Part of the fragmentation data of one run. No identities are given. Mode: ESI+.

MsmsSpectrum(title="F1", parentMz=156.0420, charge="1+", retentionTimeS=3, mzs=[72.9379, 74.0972, 90.9485, 113.9641, 114.9653, 115.9644, 130.0632, 131.9744, 132.9758, 156.0422], intensities=[34, 19, 15, 58, 5, 7, 12, 36, 4, 100])

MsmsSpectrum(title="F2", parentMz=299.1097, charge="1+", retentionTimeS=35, mzs=[70.0658, 84.0814, 86.0971, 120.0811, 131.0576, 152.0707, 239.1156, 262.1090, 280.1201, 299.1106], intensities=[13, 18, 12, 19, 8, 7, 9, 10, 9, 100])

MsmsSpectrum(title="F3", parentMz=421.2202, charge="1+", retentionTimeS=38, mzs=[67.0277, 84.0812, 271.2475, 300.8638, 352.1556, 403.2098, 421.2194], intensities=[5, 7, 5, 7, 6, 11, 100])

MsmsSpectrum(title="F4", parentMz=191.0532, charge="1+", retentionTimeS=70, mzs=[162.0550, 163.0583, 191.0536], intensities=[100, 23, 16])

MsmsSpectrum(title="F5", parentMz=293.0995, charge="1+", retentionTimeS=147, mzs=[70.0658, 72.0815, 84.0814, 86.0970, 107.0500, 139.0392, 149.0606, 229.1596, 233.1252, 293.1000], intensities=[8, 5, 14, 7, 5, 15, 6, 10, 10, 100])

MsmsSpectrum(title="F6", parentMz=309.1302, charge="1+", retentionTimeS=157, mzs=[70.0658, 84.0815, 86.0969, 118.0686, 120.0811, 129.1021, 139.0503, 150.0775, 291.1207, 309.1317], intensities=[16, 13, 11, 7, 9, 7, 8, 10, 11, 100])

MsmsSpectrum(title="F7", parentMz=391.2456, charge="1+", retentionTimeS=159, mzs=[70.0659, 72.0815, 84.0815, 86.0970, 129.1025, 149.0231, 195.1140, 233.0967, 374.2453, 391.2446], intensities=[19, 10, 16, 22, 12, 18, 10, 9, 15, 100])

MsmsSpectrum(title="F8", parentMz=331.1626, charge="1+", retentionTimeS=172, mzs=[70.0657, 86.0968, 133.0645, 193.0490, 267.1736, 269.1888, 285.1827, 313.1801, 313.2133, 331.1606], intensities=[4, 4, 5, 6, 7, 8, 7, 4, 5, 100])

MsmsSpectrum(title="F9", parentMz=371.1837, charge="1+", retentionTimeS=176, mzs=[69.0712, 70.0659, 72.0817, 84.0812, 86.0970, 322.0141, 344.9693, 371.1826], intensities=[6, 6, 7, 9, 13, 7, 7, 100])

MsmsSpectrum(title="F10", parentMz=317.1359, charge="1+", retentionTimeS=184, mzs=[81.0706, 84.0816, 107.0853, 119.0860, 133.1012, 159.1172, 253.1948, 271.2057, 299.2014, 317.1363], intensities=[9, 8, 7, 7, 10, 6, 10, 7, 12, 100])

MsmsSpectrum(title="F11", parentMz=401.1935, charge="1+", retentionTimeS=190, mzs=[70.0659, 72.0814, 86.0969, 133.1016, 284.9835, 285.0755, 401.1979], intensities=[6, 12, 12, 4, 5, 6, 100])

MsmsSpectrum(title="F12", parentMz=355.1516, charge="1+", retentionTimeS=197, mzs=[56.0196, 70.0658, 72.0816, 81.0707, 84.0814, 86.0972, 133.1008, 134.0964, 149.0749, 355.1535], intensities=[6, 8, 11, 9, 14, 13, 12, 10, 7, 100])

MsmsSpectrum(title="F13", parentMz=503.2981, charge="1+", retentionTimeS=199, mzs=[70.0657, 84.0811, 86.0969, 94.8712, 111.9590, 267.7562, 332.1117, 334.7984, 354.2350, 503.2979], intensities=[6, 6, 21, 7, 6, 6, 6, 6, 6, 100])

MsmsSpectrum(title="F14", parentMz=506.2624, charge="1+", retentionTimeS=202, mzs=[70.0658, 86.0970, 113.9463, 130.0974, 133.0647, 193.8774, 236.8170, 381.9128, 406.9244, 506.2603], intensities=[3, 10, 4, 5, 4, 4, 3, 4, 4, 100])

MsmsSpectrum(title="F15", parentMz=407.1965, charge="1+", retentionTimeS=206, mzs=[107.0497, 107.0859, 114.0554, 121.1012, 133.1014, 168.1019, 293.1854, 353.2467, 371.2577, 389.1968], intensities=[57, 79, 80, 58, 72, 97, 71, 100, 81, 82])

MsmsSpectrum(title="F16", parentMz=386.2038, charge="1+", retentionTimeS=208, mzs=[70.0658, 72.0814, 95.0859, 145.1019, 147.0809, 229.1592, 238.1622, 260.1281, 275.1652, 386.2052], intensities=[3, 3, 3, 3, 3, 3, 3, 4, 3, 100])

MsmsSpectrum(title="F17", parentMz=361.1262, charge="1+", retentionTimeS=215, mzs=[70.0660, 72.9220, 81.0707, 93.0703, 105.0701, 107.0861, 298.1183, 315.1209, 343.1564, 361.1263], intensities=[9, 4, 6, 7, 5, 6, 8, 6, 14, 100])

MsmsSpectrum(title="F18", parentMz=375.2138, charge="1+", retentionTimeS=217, mzs=[70.0657, 93.0703, 95.0863, 111.8716, 145.1154, 180.1027, 180.1334, 218.9183, 334.0692, 375.2150], intensities=[5, 6, 6, 5, 5, 6, 5, 6, 8, 100])

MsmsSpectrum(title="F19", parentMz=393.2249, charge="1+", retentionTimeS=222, mzs=[86.0969, 95.0864, 105.0705, 126.0916, 133.1013, 151.0768, 157.1017, 375.1723, 375.2148, 393.2245], intensities=[8, 8, 7, 7, 11, 7, 11, 7, 11, 100])

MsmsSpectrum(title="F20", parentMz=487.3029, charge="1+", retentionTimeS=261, mzs=[93.0706, 95.0859, 109.1019, 119.0859, 121.1017, 133.1012, 263.2508, 355.1878, 469.2924, 487.3008], intensities=[8, 10, 10, 9, 10, 11, 8, 17, 11, 100])

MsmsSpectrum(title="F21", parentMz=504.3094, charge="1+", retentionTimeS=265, mzs=[73.9817, 105.0705, 108.1265, 109.1017, 119.0851, 255.0994, 334.9782, 432.0702, 440.3145, 504.3085], intensities=[5, 6, 5, 6, 6, 7, 6, 6, 8, 100])

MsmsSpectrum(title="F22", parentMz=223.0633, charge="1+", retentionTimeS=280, mzs=[56.9655, 81.0704, 91.0580, 93.0702, 181.1013, 206.1147, 207.0319, 209.0116, 215.1194, 223.0632], intensities=[7, 7, 13, 9, 8, 9, 8, 6, 11, 100])

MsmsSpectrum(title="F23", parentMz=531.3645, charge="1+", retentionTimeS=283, mzs=[72.1068, 81.9545, 361.2361, 363.2513, 531.3705], intensities=[4, 5, 6, 8, 100])

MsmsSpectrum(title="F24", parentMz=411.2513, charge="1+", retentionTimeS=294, mzs=[81.0705, 95.0860, 107.0496, 107.0864, 121.1013, 147.1172, 159.1160, 393.2755, 393.3205, 411.2484], intensities=[8, 11, 19, 8, 10, 9, 9, 11, 10, 100])

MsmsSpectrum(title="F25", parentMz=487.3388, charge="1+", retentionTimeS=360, mzs=[54.9734, 81.0702, 105.9227, 109.1015, 132.1019, 179.8832, 205.9288, 353.0503, 487.3452], intensities=[5, 7, 6, 9, 13, 6, 6, 7, 100])

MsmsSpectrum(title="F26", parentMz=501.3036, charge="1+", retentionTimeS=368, mzs=[136.1759, 219.1403, 473.1054, 499.5252], intensities=[81, 79, 77, 100])

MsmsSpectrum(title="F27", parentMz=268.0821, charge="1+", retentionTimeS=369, mzs=[211.0130, 212.0211, 254.0926, 268.0825], intensities=[8, 14, 8, 100])

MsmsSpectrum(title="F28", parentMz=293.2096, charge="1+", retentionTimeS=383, mzs=[81.0704, 91.0548, 93.0701, 95.0861, 108.0812, 109.1020, 123.0808, 151.1118, 168.1023, 293.2090], intensities=[10, 7, 6, 14, 8, 8, 8, 15, 19, 100])

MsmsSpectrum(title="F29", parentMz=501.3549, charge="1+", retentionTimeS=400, mzs=[227.1064, 250.8470, 273.2296, 501.3554], intensities=[10, 3, 4, 100])

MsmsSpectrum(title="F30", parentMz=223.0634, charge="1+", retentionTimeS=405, mzs=[67.0549, 69.0246, 81.0705, 95.0861, 107.0856, 109.1016, 135.1167, 163.1484, 205.1570, 223.0640], intensities=[22, 19, 24, 49, 23, 45, 19, 24, 25, 100])

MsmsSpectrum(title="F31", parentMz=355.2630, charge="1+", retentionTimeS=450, mzs=[79.0215, 91.0580, 95.0163, 107.0862, 131.0872, 147.1168, 199.1488, 213.1631, 245.1531, 355.2598], intensities=[13, 15, 19, 15, 14, 13, 13, 14, 13, 100])

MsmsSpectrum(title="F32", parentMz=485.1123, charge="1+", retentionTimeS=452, mzs=[51.9306, 116.9002, 144.0404, 430.1375, 485.1129], intensities=[2, 3, 4, 4, 100])

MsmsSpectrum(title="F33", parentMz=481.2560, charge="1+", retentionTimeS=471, mzs=[61.0268, 68.9907, 481.2574], intensities=[5, 5, 100])

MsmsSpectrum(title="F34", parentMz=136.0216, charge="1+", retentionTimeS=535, mzs=[61.9474, 62.9708, 84.1143, 95.0610, 107.0861, 109.0764, 136.0217], intensities=[4, 4, 4, 7, 5, 11, 100])

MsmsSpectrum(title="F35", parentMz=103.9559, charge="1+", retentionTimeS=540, mzs=[58.0659, 62.9298], intensities=[21, 100])

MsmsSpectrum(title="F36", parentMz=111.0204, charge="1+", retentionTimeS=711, mzs=[69.0454, 70.0659, 87.0046, 88.0048, 89.0024, 97.0100, 98.0077, 106.0152], intensities=[4, 6, 19, 100, 22, 86, 21, 7])

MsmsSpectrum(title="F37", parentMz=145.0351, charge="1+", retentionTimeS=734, mzs=[84.9603, 97.0081, 121.9664, 122.0195, 145.0353], intensities=[13, 9, 12, 100, 4])

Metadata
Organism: Rattus norvegicus
Acquired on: Q Exactive
Preparation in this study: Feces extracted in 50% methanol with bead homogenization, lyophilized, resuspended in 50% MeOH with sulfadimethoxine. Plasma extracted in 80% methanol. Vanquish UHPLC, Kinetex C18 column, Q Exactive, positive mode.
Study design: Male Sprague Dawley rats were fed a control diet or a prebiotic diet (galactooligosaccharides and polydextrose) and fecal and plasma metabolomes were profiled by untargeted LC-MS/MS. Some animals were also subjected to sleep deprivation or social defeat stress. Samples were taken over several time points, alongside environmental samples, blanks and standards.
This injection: method: C18 reverse phase, positive mode, Q Exactive; treatment: prebiotic diet (GOS and polydextrose); latitude and longitude as deposited: 42.06 N, 87.67 W; extract: methanol-water methanol-water (1:1); material: feces; time: time point 2; strain: Sprague Dawley
Dataset: ONR Primary - Stool and Plasma
Keywords: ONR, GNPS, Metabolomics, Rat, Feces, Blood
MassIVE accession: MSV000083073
